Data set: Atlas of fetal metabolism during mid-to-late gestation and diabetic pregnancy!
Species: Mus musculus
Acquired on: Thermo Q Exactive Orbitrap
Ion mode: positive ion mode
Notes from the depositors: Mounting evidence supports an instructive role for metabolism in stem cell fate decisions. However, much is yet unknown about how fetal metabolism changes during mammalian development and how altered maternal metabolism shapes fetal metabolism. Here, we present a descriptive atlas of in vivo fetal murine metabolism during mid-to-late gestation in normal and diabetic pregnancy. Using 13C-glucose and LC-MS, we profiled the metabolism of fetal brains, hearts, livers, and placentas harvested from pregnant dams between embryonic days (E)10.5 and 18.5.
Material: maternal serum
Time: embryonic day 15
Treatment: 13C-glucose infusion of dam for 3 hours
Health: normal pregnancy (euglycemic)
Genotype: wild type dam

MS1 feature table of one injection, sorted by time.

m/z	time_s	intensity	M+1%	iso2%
189.1480	1131	5.4e3	-	-
418.8550	1135	1.4e4	-	-
328.8795	1135	1.1e4	-	-
118.0516	1135	5.4e3	-	-
398.8150	1135	4.6e3	-	-
222.9166	1138	3.7e4	-	-
338.8499	1138	5.8e3	-	-
365.2055	1138	4.8e3	-	-
126.0548	1142	7.5e3	-	-
212.1390	1142	5.5e3	-	-
144.9225	1142	5.1e3	-	-
138.0547	1142	4.9e3	-	-
242.1572	1142	4.7e3	-	-
218.8592	1142	4.6e3	-	-
288.8878	1145	5.7e3	-	-
141.1131	1149	1.2e4	-	-
224.1277	1149	5.4e3	-	-
119.0855	1149	4.4e3	-	-
117.1023	1152	6.7e3	-	-
212.0606	1156	3.2e4	-	-
500.8677	1156	2.2e4	-	-
258.8514	1156	6.3e3	-	-
290.2678	1156	6.3e3	-	-
118.0723	1156	5.8e3	-	-
125.0961	1156	4.6e3	-	-
204.1592	1156	4.6e3	-	-
188.0914	1156	4.5e3	-	-
152.0703	1156	4.4e3	-	-
196.9374	1160	1.3e4	-	-
212.1359	1160	8.3e3	-	-
377.9957	1160	6.4e3	-	-
212.1303	1163	2.6e4	-	-
144.9473	1163	7.8e3	-	-
404.8217	1163	5.4e3	-	-
172.1691	1170	3.9e3	-	-
266.9061	1174	1.6e4	-	-
242.8775	1174	8.2e3	-	-
314.8881	1174	6.0e3	-	-
212.0141	1177	2.8e4	-	-
194.1383	1177	6.0e3	-	-
